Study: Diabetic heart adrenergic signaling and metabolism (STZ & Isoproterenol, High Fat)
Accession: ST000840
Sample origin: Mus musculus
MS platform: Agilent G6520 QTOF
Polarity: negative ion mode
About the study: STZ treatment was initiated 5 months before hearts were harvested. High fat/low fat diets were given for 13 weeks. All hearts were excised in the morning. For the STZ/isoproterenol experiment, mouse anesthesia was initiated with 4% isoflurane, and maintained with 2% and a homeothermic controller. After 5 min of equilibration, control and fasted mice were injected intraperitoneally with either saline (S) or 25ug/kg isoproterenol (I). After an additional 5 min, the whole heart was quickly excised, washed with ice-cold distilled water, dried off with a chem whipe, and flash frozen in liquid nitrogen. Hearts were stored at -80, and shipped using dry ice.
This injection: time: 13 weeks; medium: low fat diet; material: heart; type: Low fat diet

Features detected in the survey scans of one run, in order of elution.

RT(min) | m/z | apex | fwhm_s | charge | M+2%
27.42 | 569.084 | 9.8e2 | 15 | - | -
27.44 | 381.223 | 1.1e3 | 6 | - | -
27.44 | 325.025 | 9.2e2 | 11 | - | -
27.44 | 379.064 | 9.1e2 | 23 | - | -
27.46 | 427.130 | 2.1e3 | 14 | - | -
27.46 | 307.188 | 1.8e3 | 9 | - | -
27.46 | 587.098 | 9.5e2 | 15 | 1 | -
27.47 | 339.193 | 1.8e3 | 10 | - | -
27.47 | 599.305 | 1.5e3 | 9 | 1 | -
27.47 | 777.275 | 1.4e3 | 10 | 1 | 37
27.47 | 463.114 | 9.4e2 | 8 | - | -
27.47 | 711.924 | 7.8e2 | 55 | - | -
27.49 | 485.073 | 1.8e3 | 16 | 1 | -
27.49 | 524.273 | 1.3e3 | 17 | - | -
27.49 | 463.107 | 8.7e2 | 16 | - | -
27.51 | 579.067 | 2.6e3 | 17 | 1 | 69
27.51 | 487.073 | 2.4e3 | 13 | - | -
27.51 | 593.118 | 1.7e3 | 14 | 1 | 54
27.51 | 351.212 | 1.2e3 | 13 | - | -
27.51 | 289.051 | 9.8e2 | 16 | - | -
27.54 | 321.203 | 1.6e3 | 11 | - | -
27.54 | 395.243 | 1.2e3 | 12 | - | -
27.54 | 539.132 | 1.0e3 | 14 | 1 | -
27.57 | 478.191 | 1.2e3 | 17 | - | -
27.59 | 807.975 | 2.8e3 | 397 | - | -
27.59 | 269.243 | 1.6e3 | 13 | - | -
27.59 | 556.312 | 9.5e2 | 17 | 1 | -
27.61 | 233.919 | 1.4e3 | 34 | - | -
27.62 | 959.956 | 1.3e3 | 95 | - | -
27.66 | 332.261 | 9.3e2 | 23 | - | -
27.67 | 337.888 | 8.8e2 | 12 | - | -
27.69 | 257.919 | 1.5e3 | 94 | - | -
27.69 | 792.546 | 1.1e3 | 11 | - | -
27.71 | 393.235 | 2.0e3 | 17 | - | -
27.71 | 289.054 | 1.0e3 | 50 | - | -
27.71 | 653.084 | 8.6e2 | 20 | 1 | -
27.71 | 214.909 | 8.4e2 | 18 | - | -
27.72 | 194.904 | 3.2e3 | 52 | - | -
27.72 | 466.123 | 8.1e2 | 6 | - | -
27.72 | 912.540 | 7.9e2 | 17 | 1 | -
27.74 | 750.523 | 1.4e3 | 13 | - | -
27.74 | 309.273 | 1.0e3 | 24 | - | -
27.74 | 461.263 | 8.9e2 | 4 | - | -
27.76 | 559.461 | 1.0e3 | 33 | - | -
27.76 | 693.958 | 1.0e3 | 220 | - | -
27.76 | 339.189 | 8.9e2 | 8 | - | -
27.76 | 396.856 | 8.8e2 | 30 | - | -
27.76 | 971.488 | 7.9e2 | 25 | - | -
27.77 | 138.938 | 7.8e2 | 70 | - | -
27.79 | 259.915 | 1.0e3 | 55 | - | -
27.79 | 466.115 | 9.3e2 | 8 | - | -
27.79 | 369.219 | 8.6e2 | 14 | - | -
27.81 | 311.162 | 1.3e3 | 17 | - | -
27.81 | 176.042 | 1.2e3 | 75 | - | -
27.81 | 437.261 | 1.0e3 | 29 | - | -
27.81 | 155.942 | 7.9e2 | 24 | - | -
27.82 | 176.892 | 9.4e2 | 12 | - | -
27.82 | 380.964 | 8.5e2 | 14 | - | -
27.84 | 479.166 | 3.8e3 | 21 | 1 | 20
27.84 | 325.022 | 1.2e3 | 26 | - | -
27.85 | 856.493 | 1.7e3 | 58 | - | -
27.87 | 779.473 | 1.0e3 | 29 | - | -
27.90 | 715.171 | 3.1e3 | 19 | 1 | -
27.90 | 714.175 | 2.7e3 | 20 | - | -
27.90 | 248.970 | 1.3e3 | 17 | - | -
27.90 | 462.257 | 8.9e2 | 31 | - | -
27.90 | 146.025 | 8.3e2 | 22 | - | -
27.92 | 649.350 | 1.1e3 | 21 | - | -
27.92 | 292.884 | 9.0e2 | 46 | - | -
27.92 | 327.225 | 8.0e2 | 18 | - | -
27.94 | 767.524 | 7.9e2 | 23 | - | -
27.95 | 591.321 | 8.1e2 | 17 | - | -
27.95 | 802.530 | 7.9e2 | 18 | - | -
27.97 | 857.498 | 1.1e3 | 60 | 1 | -
27.97 | 380.968 | 9.5e2 | 29 | - | -
27.97 | 584.343 | 9.0e2 | 9 | - | -
27.99 | 461.743 | 9.0e2 | 23 | - | -
27.99 | 717.166 | 7.8e2 | 15 | - | -
28.00 | 603.949 | 1.8e3 | 261 | - | -
28.02 | 461.250 | 1.7e3 | 27 | - | -
28.02 | 311.161 | 1.2e3 | 23 | - | -
28.02 | 784.472 | 8.2e2 | 43 | - | -
28.05 | 285.091 | 1.3e3 | 32 | - | -
28.05 | 480.298 | 1.2e3 | 23 | - | -
28.05 | 407.266 | 8.2e2 | 18 | - | -
28.07 | 791.524 | 9.5e2 | 8 | - | -
28.07 | 330.911 | 8.6e2 | 9 | - | -
28.09 | 577.121 | 1.5e3 | 27 | - | -
28.09 | 776.135 | 1.0e3 | 33 | 1 | -
28.09 | 762.735 | 8.2e2 | 10 | - | -
28.10 | 520.101 | 1.2e3 | 107 | - | -
28.10 | 197.803 | 8.4e2 | 92 | - | -
28.10 | 838.519 | 8.2e2 | 33 | - | -
28.12 | 579.125 | 1.1e3 | 22 | - | -
28.12 | 575.107 | 9.9e2 | 31 | 1 | -
28.14 | 777.515 | 9.6e2 | 20 | - | -
28.14 | 339.190 | 7.8e2 | 27 | - | -
28.17 | 791.535 | 1.1e3 | 10 | - | -
28.19 | 773.138 | 2.9e3 | 31 | 1 | 76
28.19 | 749.494 | 8.5e2 | 49 | - | -
